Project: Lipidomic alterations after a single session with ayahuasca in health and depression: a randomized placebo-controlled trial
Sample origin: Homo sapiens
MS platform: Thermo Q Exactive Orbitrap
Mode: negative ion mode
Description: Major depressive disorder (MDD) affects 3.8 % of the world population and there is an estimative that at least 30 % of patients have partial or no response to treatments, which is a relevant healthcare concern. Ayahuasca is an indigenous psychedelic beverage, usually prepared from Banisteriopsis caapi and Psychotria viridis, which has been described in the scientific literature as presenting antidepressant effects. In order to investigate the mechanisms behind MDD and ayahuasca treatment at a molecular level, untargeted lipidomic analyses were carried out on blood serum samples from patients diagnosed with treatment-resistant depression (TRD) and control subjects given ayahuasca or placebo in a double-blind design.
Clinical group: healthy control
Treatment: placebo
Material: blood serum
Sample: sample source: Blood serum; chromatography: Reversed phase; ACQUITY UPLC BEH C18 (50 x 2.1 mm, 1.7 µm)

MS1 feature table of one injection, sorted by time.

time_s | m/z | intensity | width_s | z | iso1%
767 | 135.0452 | 2.5e5 | 10 | - | -
767 | 452.2141 | 2.1e5 | 27 | - | -
767 | 395.1660 | 1.9e5 | 9 | - | -
768 | 309.1111 | 3.8e5 | 83 | - | -
768 | 335.1267 | 3.3e5 | 81 | - | -
768 | 325.1059 | 1.9e5 | 4 | - | -
768 | 340.2938 | 1.8e5 | 11 | - | -
768 | 411.2151 | 1.6e5 | 5 | - | -
768 | 423.1792 | 3.8e5 | 25 | - | -
768 | 381.1684 | 3.2e5 | 39 | - | -
768 | 361.9893 | 2.3e5 | 6 | - | -
768 | 387.2388 | 1.9e5 | 9 | - | -
768 | 357.1322 | 1.9e5 | 4 | - | -
768 | 492.2090 | 1.7e5 | 6 | - | -
769 | 643.5545 | 3.4e5 | 61 | - | -
769 | 475.2907 | 2.0e5 | 7 | - | -
770 | 351.1578 | 2.7e5 | 25 | - | -
770 | 371.2803 | 2.4e5 | 13 | - | -
770 | 311.2592 | 2.1e5 | 6 | - | -
770 | 369.1916 | 1.5e5 | 4 | - | -
770 | 329.1967 | 1.5e5 | 5 | - | -
771 | 396.1462 | 4.0e5 | 34 | - | -
771 | 337.1423 | 3.3e5 | 47 | - | -
771 | 427.2337 | 2.5e5 | 9 | - | -
771 | 536.2713 | 2.1e5 | 18 | - | -
771 | 422.3021 | 1.8e5 | 6 | - | -
771 | 112.0768 | 1.6e5 | 5 | - | -
772 | 307.0955 | 3.9e5 | 40 | - | -
772 | 293.1160 | 2.3e5 | 6 | - | -
772 | 552.2664 | 2.0e5 | 8 | - | -
772 | 445.2075 | 1.6e5 | 6 | - | -
773 | 341.1370 | 3.6e5 | 94 | - | -
773 | 217.0139 | 2.4e5 | 10 | - | -
773 | 253.1438 | 1.9e5 | 5 | - | -
773 | 410.1623 | 4.1e5 | 41 | - | -
773 | 367.1527 | 3.7e5 | 98 | - | -
773 | 321.1112 | 3.2e5 | 41 | - | -
773 | 260.9463 | 3.1e5 | 20 | - | -
773 | 509.3557 | 2.1e5 | 6 | - | -
773 | 341.2063 | 2.1e5 | 6 | - | -
773 | 363.1218 | 1.9e5 | 15 | - | -
773 | 369.1685 | 1.9e5 | 9 | - | -
773 | 395.1477 | 1.9e5 | 13 | - | -
773 | 277.1293 | 1.7e5 | 9 | - | -
773 | 314.1686 | 1.7e5 | 4 | - | -
773 | 195.1026 | 1.6e5 | 3 | - | -
774 | 349.1421 | 3.3e5 | 92 | - | -
774 | 295.0954 | 3.0e5 | 62 | - | -
774 | 424.1791 | 2.8e5 | 16 | - | -
774 | 213.0153 | 2.6e5 | 9 | - | -
774 | 403.2702 | 2.4e5 | 6 | - | -
774 | 395.1663 | 2.4e5 | 4 | - | -
774 | 439.2105 | 2.4e5 | 11 | - | -
774 | 126.9051 | 2.2e5 | 6 | - | -
774 | 267.1238 | 2.1e5 | 11 | - | -
774 | 215.0098 | 2.0e5 | 6 | - | -
774 | 407.1475 | 1.9e5 | 9 | - | -
775 | 214.1086 | 2.5e5 | 24 | - | -
775 | 323.0904 | 2.2e5 | 5 | - | -
775 | 385.2234 | 2.2e5 | 16 | - | -
775 | 525.2470 | 2.2e5 | 9 | - | -
775 | 438.1978 | 2.1e5 | 8 | - | -
775 | 495.4419 | 2.1e5 | 16 | - | -
775 | 357.1319 | 2.0e5 | 6 | - | -
775 | 503.2861 | 1.9e5 | 18 | - | -
775 | 381.2047 | 1.9e5 | 25 | - | -
775 | 353.3060 | 1.5e5 | 6 | - | -
775 | 397.1619 | 3.1e5 | 24 | - | -
775 | 449.1950 | 2.2e5 | 10 | - | -
775 | 425.3271 | 2.1e5 | 16 | - | -
775 | 283.1186 | 2.1e5 | 9 | - | -
775 | 141.0920 | 1.8e5 | 5 | - | -
775 | 144.1110 | 1.7e5 | 8 | - | -
776 | 437.1949 | 3.0e5 | 44 | - | -
776 | 179.9556 | 2.7e5 | 21 | - | -
776 | 131.0713 | 2.0e5 | 17 | - | -
776 | 256.2001 | 1.8e5 | 4 | - | -
776 | 214.1531 | 1.7e5 | 4 | - | -
776 | 125.0608 | 1.7e5 | 11 | - | -
777 | 351.1217 | 4.4e5 | 19 | - | -
777 | 451.2108 | 4.0e5 | 25 | - | -
777 | 492.2449 | 2.1e5 | 9 | - | -
777 | 339.1215 | 2.0e5 | 9 | - | -
777 | 418.2154 | 2.0e5 | 4 | - | -
777 | 253.0850 | 1.9e5 | 6 | - | -
778 | 293.0801 | 3.0e5 | 29 | - | -
778 | 339.1579 | 2.8e5 | 28 | - | -
778 | 335.2359 | 2.7e5 | 9 | - | -
778 | 270.2523 | 2.3e5 | 10 | - | -
778 | 286.9690 | 2.0e5 | 20 | - | -
778 | 494.2240 | 2.3e5 | 6 | - | -
778 | 125.0972 | 2.2e5 | 11 | - | -
778 | 325.1059 | 2.2e5 | 6 | - | -
778 | 421.1638 | 1.8e5 | 4 | - | -
778 | 415.1740 | 1.6e5 | 8 | - | -
779 | 411.1792 | 3.2e5 | 26 | - | -
779 | 323.1266 | 2.7e5 | 34 | - | -
779 | 391.1532 | 2.2e5 | 3 | - | -
779 | 253.1080 | 1.8e5 | 5 | - | -
780 | 206.9745 | 4.4e5 | 16 | - | -
780 | 519.1491 | 3.4e5 | 31 | - | -
780 | 173.8856 | 3.4e5 | 20 | - | -
780 | 255.0878 | 3.1e5 | 38 | - | -
780 | 241.0709 | 3.0e5 | 36 | - | -
780 | 230.9147 | 2.9e5 | 13 | - | -
780 | 216.9920 | 2.8e5 | 12 | - | -
780 | 279.1005 | 2.7e5 | 54 | - | -
780 | 200.9046 | 2.6e5 | 14 | - | -
780 | 325.1422 | 2.5e5 | 27 | - | -
780 | 355.1528 | 2.5e5 | 29 | - | -
780 | 328.1684 | 1.7e5 | 6 | - | -
780 | 401.2545 | 1.6e5 | 4 | - | -
780 | 369.1272 | 3.8e5 | 24 | - | -
780 | 146.8667 | 2.9e5 | 11 | - | -
780 | 561.2879 | 2.7e5 | 13 | - | -
780 | 203.0926 | 2.5e5 | 30 | - | -
780 | 155.9111 | 2.3e5 | 16 | - | -
780 | 297.1350 | 2.2e5 | 4 | - | -
780 | 317.1243 | 2.0e5 | 4 | - | -
780 | 247.1186 | 1.8e5 | 9 | - | -
780 | 275.1138 | 1.7e5 | 10 | - | -
780 | 157.9082 | 1.7e5 | 4 | - | -
780 | 280.0397 | 1.6e5 | 4 | - | -
781 | 395.1839 | 2.6e5 | 39 | - | -
781 | 144.8697 | 2.5e5 | 15 | - | -
781 | 375.2388 | 2.0e5 | 5 | - | -
781 | 774.5438 | 1.9e5 | 11 | - | -
781 | 383.3167 | 1.7e5 | 4 | - | -
782 | 134.8947 | 3.1e5 | 13 | - | -
782 | 259.0824 | 2.6e5 | 16 | - | -
782 | 511.3307 | 2.4e5 | 30 | - | -
782 | 139.0765 | 2.3e5 | 20 | - | -
782 | 220.9809 | 1.8e5 | 11 | - | -
782 | 475.1744 | 1.7e5 | 4 | - | -
782 | 455.2056 | 1.6e5 | 3 | - | -
783 | 541.3232 | 3.9e5 | 20 | - | -
783 | 311.1268 | 3.1e5 | 76 | - | -
783 | 487.2908 | 2.9e5 | 6 | - | -
783 | 592.2811 | 2.6e5 | 11 | - | -
783 | 381.1321 | 2.4e5 | 41 | - | -
783 | 433.2076 | 2.3e5 | 6 | - | -
783 | 341.2228 | 2.2e5 | 16 | - | -
783 | 407.1478 | 2.0e5 | 6 | - | -
783 | 687.5718 | 2.0e5 | 12 | - | -
783 | 355.1763 | 1.8e5 | 8 | - | -
783 | 397.3323 | 1.7e5 | 9 | - | -
783 | 495.2379 | 1.7e5 | 5 | - | -
783 | 363.1578 | 1.7e5 | 6 | - | -
783 | 313.2022 | 1.7e5 | 6 | - | -
783 | 195.1027 | 1.7e5 | 6 | - | -
783 | 135.0452 | 1.6e5 | 6 | - | -
783 | 380.0327 | 3.5e5 | 29 | - | -
783 | 489.2479 | 2.8e5 | 14 | - | -
783 | 327.1448 | 2.3e5 | 11 | - | -
783 | 145.0871 | 2.0e5 | 6 | - | -
783 | 508.2402 | 1.9e5 | 6 | - | -
783 | 233.1030 | 1.9e5 | 8 | - | -
783 | 333.1917 | 1.7e5 | 4 | - | -
783 | 409.3324 | 1.7e5 | 14 | - | -
784 | 283.1185 | 2.4e5 | 21 | - | -
784 | 492.2450 | 2.4e5 | 6 | - | -
784 | 281.0368 | 2.1e5 | 12 | - | -
784 | 531.2823 | 1.9e5 | 15 | - | -
784 | 329.1971 | 1.8e5 | 12 | - | -
784 | 319.1399 | 1.8e5 | 10 | - | -
785 | 200.1738 | 2.0e5 | 6 | - | -
785 | 473.2806 | 2.0e5 | 6 | - | -
785 | 667.5992 | 2.0e5 | 8 | - | -
785 | 197.9302 | 4.3e5 | 23 | - | -
785 | 593.2767 | 3.5e5 | 13 | - | -
785 | 489.2701 | 1.6e5 | 4 | - | -
786 | 484.3125 | 4.4e5 | 22 | - | -
786 | 323.0212 | 3.0e5 | 21 | - | -
786 | 509.3538 | 2.1e5 | 8 | - | -
786 | 122.0611 | 1.7e5 | 4 | - | -
787 | 173.0042 | 4.3e5 | 24 | - | -
787 | 204.9938 | 4.0e5 | 22 | - | -
787 | 618.2986 | 4.0e5 | 15 | - | -
787 | 130.9922 | 3.4e5 | 23 | - | -
787 | 445.2574 | 2.7e5 | 8 | - | -
787 | 150.0018 | 2.2e5 | 8 | - | -
787 | 427.2338 | 1.7e5 | 7 | - | -
788 | 470.2788 | 3.8e5 | 17 | - | -
788 | 187.0612 | 3.2e5 | 31 | - | -
788 | 461.2392 | 2.9e5 | 15 | - | -
788 | 309.1727 | 2.3e5 | 6 | - | -
788 | 357.1556 | 2.2e5 | 5 | - | -
788 | 436.1825 | 2.1e5 | 5 | - | -
788 | 355.1528 | 1.6e5 | 4 | - | -
788 | 167.0713 | 1.6e5 | 11 | - | -
788 | 135.0452 | 2.1e5 | 4 | - | -
788 | 385.1872 | 1.8e5 | 6 | - | -
789 | 359.9393 | 3.7e5 | 22 | - | -
789 | 243.0874 | 3.3e5 | 52 | - | -
789 | 354.0138 | 3.0e5 | 21 | - | -
789 | 457.2444 | 2.1e5 | 14 | - | -
789 | 299.1135 | 1.8e5 | 7 | - | -
789 | 182.9885 | 1.8e5 | 4 | - | -
790 | 141.0224 | 3.8e5 | 15 | - | -
790 | 277.9363 | 3.7e5 | 29 | - | -
790 | 441.9424 | 3.1e5 | 16 | - | -
790 | 269.1394 | 1.9e5 | 11 | - | -
790 | 357.9678 | 1.9e5 | 4 | - | -
790 | 229.0446 | 1.6e5 | 6 | - | -
790 | 332.9204 | 4.1e5 | 17 | - | -
790 | 209.0672 | 4.0e5 | 34 | - | -
790 | 539.3454 | 3.5e5 | 36 | - | -
790 | 141.0124 | 3.3e5 | 11 | - | -
790 | 526.9875 | 2.6e5 | 6 | - | -
790 | 491.2464 | 2.6e5 | 14 | - | -
790 | 473.2389 | 2.2e5 | 7 | - | -
790 | 289.1659 | 2.2e5 | 17 | - | -
790 | 325.2008 | 2.2e5 | 21 | - | -
790 | 327.1449 | 2.1e5 | 9 | - | -
791 | 198.9756 | 3.9e5 | 11 | - | -
791 | 433.2441 | 2.3e5 | 5 | - | -
791 | 340.9340 | 2.3e5 | 10 | - | -
791 | 241.1809 | 1.9e5 | 10 | - | -
791 | 517.3011 | 1.6e5 | 6 | - | -
792 | 390.0007 | 4.4e5 | 9 | - | -
792 | 338.9372 | 3.5e5 | 14 | - | -
792 | 416.9203 | 3.0e5 | 15 | 3 | 73
792 | 397.1619 | 2.6e5 | 4 | - | -
792 | 225.0380 | 2.5e5 | 11 | - | -
792 | 255.0875 | 2.5e5 | 12 | - | -
792 | 522.9684 | 2.4e5 | 13 | - | -
792 | 150.0560 | 2.2e5 | 11 | - | -
792 | 309.2052 | 2.0e5 | 9 | - | -
792 | 325.1281 | 1.9e5 | 6 | - | -
792 | 182.9499 | 1.8e5 | 5 | - | -
793 | 444.9849 | 4.4e5 | 13 | - | -
793 | 468.3083 | 4.2e5 | 28 | - | -
793 | 551.0320 | 3.1e5 | 15 | - | -
793 | 358.9461 | 2.8e5 | 13 | - | -
793 | 261.1343 | 2.2e5 | 11 | - | -
793 | 937.8968 | 2.0e5 | 11 | - | -
793 | 247.1186 | 1.9e5 | 6 | - | -
793 | 414.9231 | 4.0e5 | 18 | - | -
793 | 406.2878 | 2.3e5 | 13 | - | -
794 | 300.0808 | 4.4e5 | 18 | - | -
794 | 602.9739 | 4.0e5 | 16 | - | -
794 | 475.2547 | 3.4e5 | 13 | - | -
794 | 364.9786 | 3.3e5 | 13 | - | -
794 | 301.0776 | 3.1e5 | 34 | - | -
794 | 365.9560 | 3.0e5 | 13 | - | -
794 | 140.9721 | 2.9e5 | 27 | - | -
794 | 257.0520 | 2.8e5 | 21 | - | -
794 | 419.2284 | 2.3e5 | 8 | - | -
794 | 207.0662 | 2.3e5 | 15 | - | -
794 | 141.0533 | 2.1e5 | 15 | - | -
795 | 547.9900 | 3.8e5 | 13 | - | -
795 | 225.9946 | 3.7e5 | 13 | - | -
795 | 546.0187 | 3.3e5 | 20 | - | -
795 | 443.0457 | 2.9e5 | 16 | - | -
795 | 125.0431 | 2.9e5 | 38 | - | -
795 | 709.0209 | 2.8e5 | 8 | - | -
795 | 307.9977 | 2.8e5 | 13 | - | -
795 | 543.2835 | 2.5e5 | 18 | - | -
795 | 220.9810 | 2.2e5 | 6 | - | -
795 | 241.0567 | 2.0e5 | 12 | - | -
795 | 135.0452 | 2.0e5 | 3 | - | -
795 | 376.1957 | 1.8e5 | 8 | - | -
795 | 388.0295 | 3.7e5 | 11 | - | -
795 | 550.9206 | 2.7e5 | 11 | - | -
795 | 159.1026 | 2.5e5 | 21 | - | -
795 | 141.0612 | 2.4e5 | 17 | - | -
795 | 401.1816 | 2.3e5 | 10 | - | -
796 | 615.3238 | 3.7e5 | 28 | - | -
796 | 416.9739 | 3.5e5 | 19 | - | -
796 | 334.9173 | 3.2e5 | 16 | - | -
796 | 742.5390 | 3.1e5 | 20 | - | -
796 | 203.0093 | 2.7e5 | 14 | - | -
796 | 547.3120 | 2.5e5 | 16 | - | -
796 | 385.0431 | 2.5e5 | 8 | - | -
796 | 296.0656 | 2.0e5 | 9 | - | -
797 | 376.9539 | 2.8e5 | 15 | - | -
797 | 126.9050 | 2.5e5 | 8 | - | -
797 | 169.0169 | 2.2e5 | 13 | - | -
797 | 433.2081 | 2.2e5 | 9 | - | -
797 | 440.9495 | 1.7e5 | 8 | - | -
797 | 209.0043 | 4.4e5 | 12 | - | -
797 | 169.0506 | 4.2e5 | 20 | - | -
797 | 258.9842 | 3.9e5 | 43 | - | -
797 | 519.0314 | 3.5e5 | 16 | - | -
797 | 274.9715 | 3.5e5 | 14 | - | -
797 | 303.0399 | 2.9e5 | 13 | - | -
797 | 194.9887 | 2.6e5 | 15 | - | -
797 | 314.9277 | 2.6e5 | 11 | - | -
797 | 449.0976 | 2.3e5 | 7 | - | -
797 | 361.0423 | 2.1e5 | 17 | - | -
798 | 596.9569 | 4.4e5 | 20 | - | -
798 | 656.9678 | 4.2e5 | 8 | - | -
798 | 315.0400 | 2.5e5 | 9 | - | -
799 | 213.0769 | 3.8e5 | 18 | - | -
799 | 483.0016 | 3.7e5 | 15 | - | -
799 | 127.0401 | 2.6e5 | 22 | - | -
799 | 125.0608 | 2.6e5 | 13 | - | -
799 | 506.9552 | 2.5e5 | 6 | - | -
799 | 151.0400 | 2.4e5 | 3 | - | -
799 | 479.3229 | 1.7e5 | 6 | - | -
800 | 342.9490 | 3.8e5 | 13 | - | -
800 | 208.9347 | 3.5e5 | 11 | - | -
800 | 516.9350 | 3.1e5 | 11 | - | -
800 | 127.9965 | 2.5e5 | 17 | - | -
800 | 250.9814 | 2.2e5 | 19 | - | -
800 | 199.0613 | 3.9e5 | 6 | - | -
800 | 424.9525 | 3.4e5 | 16 | - | -
800 | 389.0765 | 2.9e5 | 30 | - | -
800 | 255.9489 | 2.6e5 | 6 | - | -
800 | 623.9762 | 2.3e5 | 11 | - | -
800 | 359.2076 | 2.2e5 | 3 | - | -
800 | 494.3416 | 2.2e5 | 9 | - | -
800 | 196.9515 | 2.1e5 | 18 | - | -
801 | 613.0020 | 3.8e5 | 10 | - | -
801 | 434.9479 | 3.3e5 | 19 | - | -
801 | 678.9561 | 2.8e5 | 9 | - | -
801 | 396.9309 | 2.7e5 | 5 | - | -
801 | 455.0134 | 2.5e5 | 7 | - | -
801 | 260.9815 | 2.3e5 | 12 | - | -
801 | 412.9504 | 2.2e5 | 7 | - | -
801 | 150.0018 | 2.1e5 | 7 | - | -
801 | 287.1864 | 2.0e5 | 6 | - | -
801 | 454.9411 | 1.9e5 | 6 | - | -
802 | 254.9611 | 4.6e5 | 15 | - | -
802 | 385.0021 | 3.5e5 | 19 | - | -
802 | 212.1292 | 2.8e5 | 15 | - | -
802 | 367.9968 | 2.4e5 | 12 | - | -
802 | 365.1372 | 2.3e5 | 25 | - | -
802 | 340.9871 | 1.9e5 | 5 | - | -
802 | 173.0041 | 1.8e5 | 4 | - | -
802 | 330.8930 | 1.5e5 | 7 | - | -
802 | 237.9928 | 4.2e5 | 19 | - | -
802 | 688.9886 | 3.9e5 | 16 | - | -
802 | 351.0161 | 3.5e5 | 12 | - | -
802 | 580.9693 | 3.3e5 | 10 | - | -
802 | 189.0074 | 3.2e5 | 14 | - | -
802 | 188.9718 | 3.0e5 | 8 | - | -
802 | 352.9780 | 2.8e5 | 11 | - | -
802 | 462.9693 | 2.7e5 | 7 | - | -
802 | 180.9400 | 2.3e5 | 7 | - | -
802 | 260.9460 | 1.9e5 | 5 | - | -
803 | 492.9612 | 4.0e5 | 18 | - | -
803 | 401.9997 | 3.0e5 | 20 | - | -
803 | 489.2478 | 2.9e5 | 9 | - | -
803 | 560.9884 | 2.7e5 | 13 | - | -
803 | 197.9630 | 2.5e5 | 8 | - | -
803 | 832.9118 | 2.5e5 | 14 | - | -
803 | 183.0330 | 2.5e5 | 11 | - | -
803 | 351.9513 | 2.4e5 | 4 | - | -
803 | 386.9827 | 2.3e5 | 11 | - | -
803 | 412.8963 | 2.1e5 | 6 | - | -
803 | 516.9841 | 1.6e5 | 6 | - | -
804 | 216.9871 | 4.5e5 | 14 | - | -
804 | 205.9620 | 3.5e5 | 13 | - | -
804 | 129.9758 | 3.3e5 | 17 | - | -
804 | 270.9750 | 2.8e5 | 8 | - | -
804 | 437.0278 | 2.0e5 | 7 | - | -
805 | 361.9896 | 3.6e5 | 19 | - | -
805 | 383.0142 | 3.3e5 | 23 | - | -
805 | 206.9804 | 3.3e5 | 6 | - | -
805 | 402.9978 | 3.1e5 | 14 | - | -
805 | 328.8847 | 2.9e5 | 13 | - | -
805 | 198.1135 | 2.7e5 | 16 | - | -
805 | 525.0189 | 2.3e5 | 12 | - | -
805 | 145.0869 | 2.1e5 | 20 | - | -
805 | 309.0319 | 4.6e5 | 26 | - | -
805 | 552.9702 | 4.5e5 | 13 | - | -
805 | 510.9177 | 4.4e5 | 12 | - | -
805 | 193.9619 | 3.7e5 | 31 | - | -
805 | 610.9949 | 3.6e5 | 12 | - | -
805 | 738.9593 | 3.3e5 | 10 | - | -
805 | 498.9663 | 3.3e5 | 12 | - | -
805 | 785.0068 | 3.1e5 | 12 | - | -
805 | 256.9458 | 2.6e5 | 12 | - | -
805 | 764.9750 | 2.2e5 | 9 | - | -
805 | 128.0046 | 1.5e5 | 5 | - | -
806 | 750.9087 | 3.7e5 | 8 | - | -
806 | 576.9463 | 3.0e5 | 12 | - | -
806 | 692.9986 | 2.9e5 | 6 | - | -
806 | 617.9589 | 2.5e5 | 10 | - | -
806 | 508.9368 | 2.3e5 | 10 | - | -
806 | 358.9346 | 2.0e5 | 5 | - | -
807 | 502.9883 | 3.5e5 | 7 | - | -
807 | 336.9664 | 3.3e5 | 18 | - | -
807 | 691.9735 | 2.6e5 | 15 | - | -
807 | 754.9363 | 4.2e5 | 14 | - | -
807 | 584.9916 | 3.7e5 | 8 | - | -
807 | 516.9514 | 3.4e5 | 13 | - | -
807 | 361.9799 | 3.3e5 | 10 | - | -
807 | 425.0401 | 3.3e5 | 13 | - | -
807 | 814.9439 | 3.2e5 | 9 | - | -
807 | 188.0103 | 2.8e5 | 9 | - | -
807 | 276.9312 | 2.6e5 | 8 | - | -
807 | 779.9939 | 2.6e5 | 8 | - | -
807 | 188.0051 | 2.5e5 | 16 | - | -
807 | 113.0608 | 2.0e5 | 13 | - | -
807 | 487.0099 | 1.7e5 | 6 | - | -
807 | 392.9650 | 1.7e5 | 6 | - | -
808 | 830.9208 | 3.9e5 | 7 | - | -
808 | 590.9380 | 3.7e5 | 9 | - | -
